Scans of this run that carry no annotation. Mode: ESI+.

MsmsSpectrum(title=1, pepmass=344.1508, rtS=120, mz_array=np.array([344.150, 263.104, 84.075, 286.127, 107.075, 211.051, 285.118, 87.052, 224.984, 247.086, 165.072, 237.964, 130.051, 327.203, 246.018, 309.141, 328.208, 135.066, 274.104, 238.058, 265.088, 225.088, 239.049, 214.792, 212.076, 245.089, 268.915]), intensity_array=np.array([100, 18, 18, 15, 15, 14, 13, 12, 12, 11, 11, 11, 10, 10, 10, 10, 10, 9, 9, 9, 9, 8, 7, 4, 3, 2, 1]))

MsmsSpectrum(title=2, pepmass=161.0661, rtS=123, mz_array=np.array([161.065, 139.051, 148.057, 126.046, 117.038, 100.989, 143.000, 145.017, 152.063, 84.979, 125.986, 127.040, 113.039, 113.962, 156.994, 142.100, 147.971, 137.011, 143.997]), intensity_array=np.array([100, 25, 7, 7, 4, 3, 2, 2, 2, 2, 2, 2, 1, 1, 1, 1, 1, 1, 1]))

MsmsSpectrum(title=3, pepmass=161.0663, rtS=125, mz_array=np.array([161.065, 139.052, 126.045, 117.037, 148.054, 144.002, 145.015, 152.067, 149.977, 104.030, 96.093, 149.054, 82.978, 125.978, 112.953]), intensity_array=np.array([100, 23, 8, 5, 5, 2, 2, 1, 1, 1, 1, 1, 1, 1, 1]))

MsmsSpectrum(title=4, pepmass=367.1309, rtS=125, mz_array=np.array([321.123, 233.070, 189.045, 322.124, 277.098, 251.079, 323.123, 207.055, 278.100, 367.131, 231.054, 321.075, 252.092]), intensity_array=np.array([100, 11, 11, 10, 9, 6, 4, 4, 3, 3, 2, 2, 2]))

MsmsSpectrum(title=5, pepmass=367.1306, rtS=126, mz_array=np.array([321.122, 233.071, 277.096, 322.127, 251.083, 189.043, 207.054, 367.127, 278.096, 323.123]), intensity_array=np.array([100, 16, 12, 9, 8, 7, 4, 4, 3, 2]))

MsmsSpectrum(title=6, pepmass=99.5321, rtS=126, mz_array=np.array([99.002, 99.532, 98.975, 99.149]), intensity_array=np.array([100, 49, 31, 12]))

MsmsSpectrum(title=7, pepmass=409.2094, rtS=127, mz_array=np.array([409.207, 267.278, 283.167, 332.967, 367.193, 352.871, 303.051, 407.113, 320.170, 321.111, 247.875, 357.344, 368.156, 407.235, 186.072, 373.838, 392.199, 341.125, 242.892]), intensity_array=np.array([100, 8, 7, 6, 6, 5, 5, 5, 5, 4, 4, 4, 4, 4, 3, 3, 3, 2, 2]))

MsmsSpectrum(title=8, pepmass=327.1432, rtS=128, mz_array=np.array([307.133, 193.065, 308.138, 263.103, 290.064, 101.056, 195.066, 259.108, 264.858, 281.164, 307.194, 132.103, 174.101, 219.078, 221.079, 167.070, 293.126, 131.017, 325.299, 175.054, 249.040, 133.099, 309.966]), intensity_array=np.array([100, 56, 54, 32, 15, 15, 14, 14, 10, 10, 10, 10, 9, 9, 9, 8, 8, 7, 7, 6, 5, 5, 4]))

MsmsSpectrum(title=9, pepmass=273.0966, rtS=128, mz_array=np.array([273.095, 184.059, 231.030, 185.052, 242.924, 138.055, 139.108, 253.164, 229.119, 255.013, 197.046, 215.062, 188.078, 228.109, 187.109, 236.943, 233.077, 258.193, 203.963]), intensity_array=np.array([100, 31, 23, 18, 17, 13, 13, 11, 10, 10, 9, 9, 9, 8, 7, 7, 6, 4, 2]))

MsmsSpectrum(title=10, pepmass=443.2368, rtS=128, mz_array=np.array([161.062, 176.134, 413.838, 283.179, 353.342, 145.050, 307.110, 369.887, 257.078, 263.092, 408.174, 283.009, 219.058, 425.882, 399.271, 205.100, 394.866, 394.945, 425.105, 328.857, 381.148, 395.160, 427.193, 181.021, 441.285, 310.094, 302.147, 380.213]), intensity_array=np.array([100, 29, 25, 25, 25, 23, 22, 22, 21, 21, 20, 20, 19, 19, 19, 18, 17, 16, 16, 15, 15, 15, 14, 14, 14, 10, 10, 6]))

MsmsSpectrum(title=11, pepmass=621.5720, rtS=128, mz_array=np.array([161.062, 556.413, 401.331, 305.161, 466.147, 573.100, 207.115, 459.969, 517.510, 189.047, 311.871, 246.936, 296.140, 342.878, 358.812, 473.988, 295.177, 393.980, 345.309, 539.149, 209.970, 227.922, 446.854, 576.856, 615.260, 506.896, 540.020, 476.243]), intensity_array=np.array([100, 72, 62, 60, 57, 53, 51, 51, 45, 43, 43, 42, 42, 40, 38, 37, 36, 35, 34, 34, 33, 32, 32, 32, 32, 31, 31, 29]))

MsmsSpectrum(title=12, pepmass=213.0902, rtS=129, mz_array=np.array([213.089, 182.067, 176.074, 195.124, 145.049, 85.067, 160.055, 97.024, 194.151, 143.998, 196.147]), intensity_array=np.array([100, 16, 15, 11, 10, 9, 9, 9, 9, 8, 6]))

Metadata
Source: Homo sapiens
Mass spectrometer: maXis
Clinical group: healthy
Extract: ethanol-water 1:1
Method: C18 reverse phase, ESI positive, maXis
Material: facial skin swab
Data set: Shiseido skin samples
Accession: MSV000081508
